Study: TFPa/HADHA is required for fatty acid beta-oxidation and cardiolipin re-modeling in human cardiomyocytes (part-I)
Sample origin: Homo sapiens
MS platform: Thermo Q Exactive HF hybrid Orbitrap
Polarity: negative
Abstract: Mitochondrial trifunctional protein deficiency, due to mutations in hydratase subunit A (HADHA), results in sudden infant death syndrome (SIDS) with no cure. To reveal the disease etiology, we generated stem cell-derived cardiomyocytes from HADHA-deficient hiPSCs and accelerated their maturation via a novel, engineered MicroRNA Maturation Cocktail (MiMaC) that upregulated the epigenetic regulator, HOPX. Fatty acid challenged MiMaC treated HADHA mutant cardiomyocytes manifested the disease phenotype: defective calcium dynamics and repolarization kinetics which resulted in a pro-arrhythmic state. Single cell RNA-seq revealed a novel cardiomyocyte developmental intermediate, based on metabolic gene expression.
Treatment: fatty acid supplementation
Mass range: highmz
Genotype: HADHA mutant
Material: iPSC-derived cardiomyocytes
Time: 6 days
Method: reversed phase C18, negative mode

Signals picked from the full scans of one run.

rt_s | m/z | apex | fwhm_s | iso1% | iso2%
271 | 1686.0119 | 1.6e4 | 5 | - | -
271 | 1834.1996 | 1.9e4 | 3 | - | -
271 | 1621.0401 | 7.4e4 | 6 | - | -
271 | 1860.2131 | 4.8e4 | 2 | 116 | -
271 | 1717.0388 | 3.0e4 | 7 | - | -
271 | 1740.0443 | 2.8e4 | 3 | - | -
271 | 1715.0285 | 2.7e4 | 3 | - | -
271 | 1882.1959 | 2.4e4 | 2 | 115 | 73
271 | 1713.0389 | 2.1e4 | 2 | - | -
271 | 1694.0325 | 3.8e4 | 5 | - | -
271 | 1735.0246 | 1.8e4 | 3 | - | -
271 | 1734.1039 | 1.8e4 | 3 | - | -
272 | 1646.0505 | 1.2e5 | 5 | - | -
272 | 1664.1059 | 7.4e4 | 5 | - | -
272 | 1595.1079 | 6.5e4 | 5 | - | -
272 | 1691.1116 | 3.8e4 | 2 | - | -
272 | 1767.0643 | 2.9e4 | 5 | - | -
272 | 1709.1245 | 2.6e4 | 4 | 84 | -
272 | 1654.0717 | 1.6e4 | 3 | - | -
272 | 1810.2025 | 1.8e4 | 3 | 118 | 86
272 | 1706.0872 | 1.6e4 | 4 | - | -
272 | 1628.0942 | 2.0e4 | 3 | - | -
273 | 1733.1066 | 2.1e4 | 3 | - | -
273 | 1564.0578 | 4.1e4 | 7 | 83 | -
273 | 1679.1028 | 2.0e4 | 4 | 75 | 109
273 | 1543.0747 | 7.4e4 | 7 | - | -
273 | 1640.0937 | 7.0e4 | 7 | - | -
273 | 1620.1149 | 6.0e4 | 3 | 36 | -
273 | 1668.0300 | 4.8e4 | 4 | - | -
273 | 1662.1055 | 3.8e4 | 3 | - | -
273 | 1683.0944 | 3.2e4 | 4 | 69 | -
273 | 1690.0131 | 3.1e4 | 5 | - | -
273 | 1531.0966 | 1.9e4 | 3 | - | -
273 | 1632.1151 | 2.1e4 | 2 | 106 | -
273 | 1655.0866 | 1.9e4 | 3 | 93 | -
273 | 1703.0837 | 1.7e4 | 3 | - | -
273 | 1705.0841 | 1.7e4 | 4 | - | -
273 | 1707.1001 | 1.7e4 | 4 | 87 | -
274 | 1596.0346 | 7.7e4 | 3 | 88 | -
274 | 1601.0766 | 4.6e4 | 7 | - | -
